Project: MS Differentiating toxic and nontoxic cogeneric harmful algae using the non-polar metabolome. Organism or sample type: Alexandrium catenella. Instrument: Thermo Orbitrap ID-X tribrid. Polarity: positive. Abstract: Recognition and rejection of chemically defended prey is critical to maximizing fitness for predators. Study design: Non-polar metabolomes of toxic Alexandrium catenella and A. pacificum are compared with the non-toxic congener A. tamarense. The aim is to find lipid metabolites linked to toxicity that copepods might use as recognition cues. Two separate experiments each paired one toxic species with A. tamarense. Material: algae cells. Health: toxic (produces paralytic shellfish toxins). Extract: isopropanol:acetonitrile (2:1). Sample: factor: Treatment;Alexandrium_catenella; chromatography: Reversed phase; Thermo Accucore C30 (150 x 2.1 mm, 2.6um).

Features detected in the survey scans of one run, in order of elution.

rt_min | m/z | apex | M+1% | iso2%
9.09 | 1062.942 | 2.1e6 | 80 | 26
9.09 | 1196.979 | 1.9e6 | - | -
9.09 | 864.802 | 1.3e6 | 69 | 18
9.09 | 972.896 | 1.1e6 | 69 | 23
9.09 | 986.911 | 8.7e5 | 68 | 30
9.09 | 1006.880 | 5.6e5 | - | -
9.11 | 1887.631 | 7.2e5 | 121 | 81
9.11 | 1913.647 | 5.0e5 | 129 | 88
9.11 | 994.880 | 4.4e5 | 71 | -
9.12 | 1036.927 | 4.3e6 | 75 | 31
9.12 | 1197.982 | 1.5e6 | - | -
9.12 | 1072.948 | 1.0e6 | 63 | 30
9.12 | 973.762 | 5.9e5 | 79 | -
9.12 | 1020.916 | 5.0e5 | 85 | -
9.13 | 808.776 | 4.1e6 | 50 | 15
9.13 | 1222.995 | 1.1e6 | 91 | -
9.13 | 813.731 | 6.7e5 | 56 | 18
9.13 | 878.854 | 5.8e5 | 58 | 22
9.13 | 892.869 | 4.4e5 | 60 | -
9.13 | 1070.932 | 4.1e5 | 67 | -
9.13 | 1047.936 | 3.9e5 | - | -
9.14 | 1172.979 | 5.2e5 | 67 | -
9.15 | 862.822 | 2.7e6 | 56 | 17
9.15 | 926.817 | 8.0e5 | 81 | -
9.15 | 946.917 | 5.2e5 | 72 | 28
9.15 | 866.854 | 4.3e5 | 67 | -
9.16 | 1030.880 | 3.2e6 | 77 | 25
9.16 | 782.760 | 2.7e6 | 54 | 15
9.16 | 932.901 | 7.7e5 | 68 | 26
9.16 | 787.715 | 7.6e5 | 65 | -
9.16 | 852.838 | 6.2e5 | 63 | 19
9.16 | 867.778 | 5.9e5 | 59 | -
9.16 | 1096.948 | 3.1e6 | 81 | 24
9.16 | 1148.979 | 2.6e6 | 87 | 32
9.16 | 1101.903 | 1.0e6 | 84 | 29
9.16 | 1153.934 | 8.1e5 | 87 | 31
9.16 | 1174.994 | 6.8e5 | 61 | 32
9.16 | 1167.026 | 6.2e5 | 88 | 37
9.16 | 1046.932 | 4.7e5 | - | -
9.16 | 1035.835 | 4.7e5 | 66 | 25
9.17 | 1009.819 | 1.9e6 | 72 | 27
9.17 | 1074.942 | 1.0e6 | 75 | 28
9.17 | 1088.958 | 8.0e5 | 89 | 26
9.17 | 836.807 | 7.0e5 | 57 | 16
9.17 | 1219.057 | 5.0e5 | 87 | 41
9.17 | 1181.042 | 4.6e5 | 91 | 42
9.18 | 1225.009 | 7.1e5 | 95 | -
9.20 | 922.786 | 1.7e6 | 63 | 20
9.20 | 848.771 | 1.6e6 | 52 | -
9.20 | 1054.880 | 1.6e6 | 74 | 27
9.20 | 822.755 | 1.4e6 | 59 | -
9.20 | 894.755 | 1.0e6 | 49 | 13
9.20 | 896.770 | 6.9e5 | 75 | -
9.20 | 868.739 | 6.3e5 | 73 | -
9.20 | 968.770 | 5.0e5 | 81 | -
9.20 | 948.802 | 4.6e5 | 62 | -
9.20 | 794.724 | 4.1e5 | 59 | -
9.21 | 413.266 | 1.7e6 | 30 | -
9.23 | 980.864 | 7.1e5 | 71 | -
9.23 | 301.141 | 6.3e5 | - | -
9.24 | 930.849 | 1.3e6 | 51 | -
9.24 | 756.666 | 1.2e6 | 60 | 16
9.24 | 1249.011 | 4.9e5 | 78 | -
9.25 | 954.849 | 1.3e6 | 67 | 21
9.26 | 909.788 | 3.5e6 | 61 | 18
9.26 | 988.927 | 3.0e6 | 72 | 25
9.26 | 932.864 | 8.0e5 | 70 | -
9.26 | 1617.449 | 4.0e5 | 132 | 76
9.27 | 974.911 | 4.1e6 | 72 | 20
9.27 | 907.844 | 1.4e6 | 63 | 15
9.27 | 1770.572 | 8.0e5 | 131 | 101
9.27 | 1251.026 | 5.9e5 | 95 | 41
9.28 | 899.746 | 6.6e5 | - | -
9.28 | 1201.011 | 5.1e5 | 106 | 37
9.28 | 961.899 | 4.3e5 | - | -
9.28 | 1765.616 | 3.6e6 | 108 | 75
9.28 | 920.864 | 1.6e6 | - | -
9.28 | 605.550 | 8.6e5 | 33 | -
9.29 | 1744.556 | 3.8e6 | 127 | 75
9.29 | 934.880 | 3.0e6 | 68 | -
9.29 | 577.519 | 8.8e5 | 46 | -
9.29 | 173.448 | 8.8e5 | - | -
9.29 | 1098.963 | 8.7e5 | 86 | -
9.29 | 892.832 | 6.0e5 | 52 | -
9.29 | 919.844 | 5.6e5 | 84 | -
9.29 | 928.833 | 5.6e5 | 68 | -
9.29 | 1175.998 | 4.6e5 | - | -
9.30 | 1713.585 | 2.5e6 | 90 | 66
9.30 | 1080.896 | 2.4e6 | 88 | 26
9.30 | 906.849 | 2.0e6 | - | -
9.30 | 579.535 | 1.2e6 | 36 | -
9.30 | 910.822 | 1.2e6 | 74 | -
9.30 | 1269.094 | 1.2e6 | 75 | 39
9.30 | 1031.883 | 1.0e6 | - | -
9.30 | 951.760 | 9.5e5 | 70 | 40
9.30 | 361.222 | 5.7e5 | - | -
9.30 | 1022.932 | 5.3e5 | 82 | -
9.30 | 1718.541 | 4.5e5 | 160 | 88
9.31 | 876.803 | 2.5e6 | 48 | -
9.31 | 922.880 | 2.4e6 | 63 | 25
9.31 | 849.774 | 1.4e6 | - | -
9.31 | 822.755 | 1.4e6 | - | -
9.31 | 923.790 | 1.2e6 | - | -
9.31 | 851.790 | 1.2e6 | - | -
9.31 | 848.771 | 1.1e6 | - | -
9.31 | 921.868 | 9.6e5 | - | -
9.31 | 1150.986 | 7.2e5 | - | -
9.31 | 918.849 | 3.8e5 | - | -
9.32 | 857.757 | 1.1e6 | 68 | -
9.32 | 1032.911 | 5.5e5 | 43 | -
9.32 | 900.750 | 4.9e5 | - | -
9.33 | 1074.964 | 2.8e6 | 81 | 33
9.33 | 1030.880 | 9.6e5 | - | -
9.33 | 1079.919 | 7.1e5 | 85 | -
9.33 | 173.449 | 4.2e5 | - | -
9.34 | 1048.948 | 2.9e6 | - | -
9.34 | 1006.895 | 2.0e6 | 65 | 30
9.34 | 458.420 | 9.3e5 | - | -
9.34 | 1050.955 | 7.4e5 | - | -
9.34 | 1053.903 | 7.3e5 | 102 | -
9.34 | 806.796 | 6.9e5 | 42 | -
9.34 | 1120.030 | 3.8e5 | - | -
9.35 | 794.681 | 1.3e6 | 72 | 14
9.36 | 1127.919 | 1.5e6 | 78 | 32
9.36 | 1153.934 | 6.0e5 | 72 | -
9.36 | 1125.973 | 4.6e5 | - | -
9.37 | 1148.979 | 2.8e6 | 82 | -
9.37 | 954.849 | 1.7e6 | 65 | -
9.37 | 1193.042 | 9.9e5 | 87 | -
9.37 | 1174.995 | 5.0e5 | - | -
9.38 | 1207.057 | 7.1e5 | 84 | -
9.38 | 1020.875 | 6.4e5 | 84 | 34
9.38 | 1315.203 | 5.3e5 | 90 | -
9.39 | 1022.911 | 3.8e5 | 61 | -
9.39 | 1100.979 | 3.7e6 | 76 | 27
9.39 | 1155.950 | 2.4e6 | 78 | 31
9.39 | 1049.951 | 1.8e6 | - | -
9.39 | 1221.073 | 1.4e6 | 104 | 37
9.39 | 956.864 | 9.3e5 | 73 | 25
9.39 | 1181.966 | 8.5e5 | 79 | 40
9.39 | 1105.935 | 7.6e5 | 86 | -
9.39 | 1171.058 | 6.5e5 | 75 | -
9.39 | 1011.835 | 5.7e5 | 85 | 32
9.39 | 1076.958 | 4.3e5 | 82 | 40
9.39 | 1090.974 | 4.2e5 | 85 | 33
9.40 | 1235.089 | 1.1e6 | 94 | 31
9.40 | 1119.026 | 4.6e5 | - | -
9.40 | 916.870 | 4.0e5 | 69 | -
9.41 | 1129.935 | 8.7e5 | 93 | 33
9.41 | 1247.089 | 6.0e5 | 79 | -
9.41 | 1180.021 | 4.5e5 | - | -
9.42 | 1203.026 | 1.7e6 | 73 | 39
9.42 | 985.820 | 1.3e6 | 73 | 25
9.42 | 1064.958 | 1.2e6 | 81 | 31
9.42 | 1195.057 | 7.0e5 | 91 | 30
9.42 | 892.833 | 4.2e5 | 62 | -
9.43 | 1050.943 | 1.3e6 | 82 | 34
9.43 | 906.885 | 1.2e6 | 74 | 28
9.43 | 841.762 | 9.3e5 | 58 | -
9.43 | 920.901 | 9.1e5 | 72 | 32
9.43 | 974.948 | 7.8e5 | 58 | 26
9.43 | 1209.072 | 5.4e5 | 83 | 35
9.43 | 1000.927 | 5.1e5 | 66 | -
9.43 | 1261.105 | 5.1e5 | 70 | -
9.43 | 895.809 | 4.2e5 | 70 | 19
9.44 | 864.838 | 1.0e6 | 58 | 17
9.44 | 1058.911 | 9.8e5 | 79 | 26
9.44 | 960.932 | 9.5e5 | 68 | 16
9.44 | 880.870 | 8.8e5 | 78 | 24
9.44 | 815.747 | 7.4e5 | 52 | -
9.44 | 894.885 | 7.2e5 | 70 | 23
9.44 | 764.574 | 5.5e5 | - | -
9.45 | 1303.058 | 9.2e5 | 80 | 45
9.45 | 1329.073 | 3.8e5 | 109 | 69
9.47 | 1147.057 | 2.1e6 | 79 | 34
9.48 | 1081.934 | 2.0e6 | 71 | 26
9.48 | 1050.964 | 1.9e6 | 74 | 31
9.48 | 1161.073 | 1.7e6 | 78 | 35
9.48 | 1126.995 | 1.0e6 | 86 | 20
9.48 | 848.771 | 5.9e5 | - | -
9.48 | 1121.041 | 3.8e5 | 73 | -
9.49 | 1016.958 | 1.4e6 | 68 | 35
9.49 | 956.864 | 1.2e6 | 73 | -
9.49 | 937.819 | 1.1e6 | 56 | 24
9.49 | 983.883 | 9.2e5 | - | -
9.49 | 935.874 | 8.3e5 | 24 | -
9.50 | 1795.663 | 2.5e6 | 116 | 91
9.50 | 1002.942 | 2.0e6 | 72 | 21
9.50 | 1107.950 | 1.4e6 | 89 | 27
9.50 | 1187.089 | 1.0e6 | 74 | 35
9.50 | 962.911 | 7.9e5 | 92 | -
9.50 | 1801.622 | 7.0e5 | 67 | -
9.50 | 948.896 | 5.9e5 | 59 | -
9.50 | 1821.679 | 5.9e5 | 114 | 80
9.50 | 1154.013 | 5.4e5 | - | -
9.50 | 1770.651 | 4.0e5 | - | -
9.50 | 1800.619 | 3.9e5 | - | -
9.51 | 1173.073 | 1.3e6 | 93 | 50
9.51 | 938.854 | 4.1e5 | 94 | -
9.51 | 1034.927 | 3.9e5 | 67 | -
9.51 | 927.778 | 3.8e5 | 46 | -
9.51 | 950.911 | 1.2e6 | 56 | 17
9.51 | 1229.042 | 1.1e6 | 89 | -
9.51 | 806.796 | 7.2e5 | 69 | 18
9.51 | 1557.450 | 6.9e5 | 94 | 67
9.52 | 964.927 | 5.7e5 | 96 | 28
9.53 | 1969.835 | 1.5e6 | 146 | -
9.53 | 1324.190 | 5.8e5 | 97 | 45
9.53 | 1155.026 | 5.7e5 | 80 | -
9.53 | 1302.208 | 4.7e5 | 101 | 43
9.53 | 1359.266 | 4.4e5 | 85 | 69
9.53 | 1974.790 | 4.1e5 | 138 | 93
9.54 | 369.352 | 2.9e6 | 32 | 6
9.54 | 1129.011 | 2.2e6 | 87 | -
9.54 | 668.634 | 2.1e6 | 53 | 15
9.54 | 371.316 | 1.9e6 | 25 | -
9.54 | 279.159 | 1.5e6 | - | -
9.54 | 1307.235 | 1.3e6 | 93 | 55
9.54 | 1183.982 | 1.3e6 | 72 | 34
9.54 | 982.880 | 1.2e6 | - | -
9.54 | 1333.250 | 1.0e6 | 111 | 48
9.54 | 1263.120 | 7.4e5 | 87 | 35
9.54 | 1957.835 | 6.2e5 | 168 | -
9.54 | 1209.997 | 5.3e5 | 106 | 43
9.54 | 1281.219 | 5.2e5 | 94 | 49
9.55 | 1293.219 | 4.2e6 | 94 | 49
9.55 | 1249.105 | 9.4e5 | 93 | 41
9.55 | 1943.819 | 8.4e5 | 155 | -
9.55 | 338.342 | 8.3e5 | 25 | -
9.55 | 836.728 | 6.3e5 | 69 | 29
9.55 | 1931.819 | 5.0e5 | 128 | 100
9.55 | 205.086 | 4.1e5 | - | -
9.56 | 1347.266 | 1.3e6 | 119 | 57
9.56 | 1917.803 | 4.8e5 | 182 | -
9.57 | 1267.203 | 8.7e5 | 90 | 43
9.57 | 1104.990 | 6.5e5 | - | -
9.58 | 958.880 | 3.6e6 | 68 | 19
9.58 | 1092.989 | 1.5e6 | 89 | 26
9.58 | 984.896 | 1.0e6 | 66 | 24
9.58 | 1119.005 | 9.0e5 | 72 | 31
9.58 | 1039.866 | 5.8e5 | 99 | 41
9.59 | 1079.977 | 1.4e6 | 46 | 12
9.59 | 1013.851 | 1.0e6 | 69 | 27
9.59 | 1231.054 | 5.4e5 | 91 | 31
9.60 | 1060.927 | 5.7e5 | 73 | -
9.61 | 838.823 | 1.5e6 | 49 | 14
9.62 | 1175.089 | 4.5e6 | 86 | 36
9.62 | 1109.966 | 3.8e6 | 69 | 29
9.62 | 1189.104 | 3.5e6 | 89 | 34
9.62 | 1078.995 | 2.3e6 | 80 | 26
9.62 | 850.786 | 5.6e5 | - | -
9.62 | 1149.073 | 4.6e5 | 73 | 31
9.62 | 1163.088 | 4.2e5 | 72 | 24
9.62 | 923.790 | 4.0e5 | - | -
9.62 | 1201.104 | 1.1e6 | 85 | 40
9.62 | 1215.120 | 9.5e5 | 75 | 38
9.62 | 1157.042 | 7.2e5 | 79 | 29
9.62 | 986.911 | 6.2e5 | 82 | 19
9.62 | 963.905 | 4.4e5 | - | -
9.63 | 1135.981 | 1.0e6 | 83 | 28
9.63 | 1030.974 | 9.6e5 | 73 | 22
9.63 | 1044.990 | 7.8e5 | 65 | 31
9.63 | 965.851 | 5.0e5 | 67 | 20
9.63 | 1411.152 | 4.1e5 | 108 | 51
9.64 | 1257.073 | 1.2e6 | 86 | 48
9.65 | 464.373 | 5.4e5 | - | -
9.66 | 1018.974 | 4.4e6 | 74 | 28
9.66 | 939.835 | 2.7e6 | 61 | 21
9.66 | 978.943 | 6.4e5 | 68 | 30
9.66 | 992.958 | 4.9e5 | 89 | 23
9.68 | 1241.021 | 1.0e6 | 90 | 46
9.72 | 1403.328 | 2.9e6 | 105 | 60
9.72 | 1408.284 | 4.5e5 | 87 | 52
9.72 | 1386.301 | 4.0e5 | 83 | 52
9.73 | 1159.057 | 1.8e6 | 72 | 25
9.73 | 1377.313 | 1.4e6 | 99 | 54
9.73 | 1036.927 | 1.0e6 | 69 | 25
9.74 | 1203.120 | 2.7e6 | 82 | 34
9.74 | 1137.997 | 2.5e6 | 77 | 29
9.74 | 1217.136 | 2.1e6 | 84 | 40
9.74 | 1107.026 | 8.4e5 | 83 | 35
9.74 | 1088.958 | 7.0e5 | 83 | 29
9.74 | 1351.297 | 4.5e5 | 87 | 52
9.75 | 479.392 | 3.1e6 | - | -
9.75 | 922.786 | 7.8e5 | 71 | -
9.75 | 848.770 | 6.7e5 | 65 | -
9.75 | 822.755 | 6.6e5 | - | -
9.75 | 850.786 | 6.0e5 | - | -
9.75 | 894.755 | 5.5e5 | 61 | -
9.79 | 988.927 | 4.0e6 | 70 | 23
9.79 | 448.327 | 5.9e5 | - | -
9.79 | 480.396 | 5.3e5 | - | -
9.79 | 1059.005 | 4.9e5 | 75 | 31
9.79 | 472.436 | 4.5e5 | - | -
9.80 | 1032.989 | 3.9e6 | 73 | 28
9.80 | 1047.005 | 3.0e6 | 77 | 26
9.80 | 967.866 | 2.4e6 | 61 | 24
9.81 | 936.896 | 1.2e6 | 73 | 21
9.81 | 922.786 | 9.2e5 | 54 | 17
9.81 | 848.770 | 8.0e5 | 51 | -
9.81 | 823.758 | 4.6e5 | - | -
9.90 | 922.786 | 6.4e5 | 49 | -
9.90 | 822.755 | 5.1e5 | 61 | -
9.90 | 848.770 | 5.1e5 | 59 | -
9.95 | 990.942 | 6.2e5 | 60 | 20
10.18 | 1301.166 | 7.8e5 | 100 | 51
10.38 | 493.408 | 1.6e6 | - | -
10.42 | 473.431 | 4.1e5 | - | -
11.41 | 413.266 | 3.2e6 | 28 | -
11.59 | 922.786 | 4.8e5 | 59 | -
11.59 | 876.802 | 4.5e5 | 60 | -
11.59 | 848.770 | 4.5e5 | 43 | 22
11.67 | 876.802 | 2.1e6 | 55 | -
11.67 | 922.786 | 2.0e6 | 65 | 18
11.67 | 848.771 | 1.6e6 | - | -
11.67 | 822.755 | 1.6e6 | - | -
11.67 | 894.755 | 1.4e6 | 63 | -
11.67 | 850.786 | 1.3e6 | 64 | -
11.67 | 794.724 | 6.8e5 | - | -
11.70 | 393.297 | 5.2e5 | - | -
11.72 | 922.786 | 2.5e6 | 74 | -
11.72 | 848.771 | 2.2e6 | 51 | -
11.72 | 822.755 | 2.0e6 | 59 | -
11.72 | 876.802 | 2.0e6 | 66 | -
11.72 | 894.755 | 1.7e6 | 65 | -
11.72 | 850.786 | 1.4e6 | 52 | -
11.72 | 868.739 | 1.3e6 | 65 | -
11.72 | 896.770 | 1.1e6 | 63 | -
11.72 | 800.604 | 8.8e5 | 51 | -
11.72 | 968.771 | 8.6e5 | 70 | -
11.72 | 794.724 | 8.5e5 | 50 | -
11.72 | 886.692 | 8.3e5 | - | -
11.72 | 814.620 | 6.9e5 | 53 | -
11.72 | 872.771 | 4.0e5 | - | -
11.72 | 786.588 | 4.0e5 | 54 | -
11.72 | 927.742 | 3.9e5 | 58 | -
11.73 | 301.141 | 1.7e6 | - | -
11.74 | 566.889 | 1.4e6 | - | -
11.74 | 634.876 | 1.2e6 | - | -
11.74 | 702.864 | 1.0e6 | 12 | -
11.74 | 838.838 | 8.3e5 | 13 | 4
11.74 | 906.826 | 6.5e5 | 14 | -
11.74 | 974.813 | 5.7e5 | 30 | 7
11.74 | 395.411 | 4.7e5 | 30 | -
11.75 | 770.851 | 9.4e5 | 13 | 6
11.75 | 430.914 | 1.8e6 | 6 | 3
11.75 | 1042.801 | 5.4e5 | 18 | -
11.75 | 922.786 | 5.2e5 | - | -
11.75 | 158.964 | 4.5e5 | - | -
11.75 | 1110.788 | 4.3e5 | 18 | -
11.76 | 226.951 | 2.0e6 | 4 | -
11.76 | 498.901 | 1.3e6 | - | -
11.76 | 362.926 | 9.2e5 | 6 | -
11.88 | 800.604 | 8.0e5 | 50 | 12
11.88 | 814.619 | 5.2e5 | 60 | 15
11.88 | 772.572 | 4.5e5 | 49 | 14
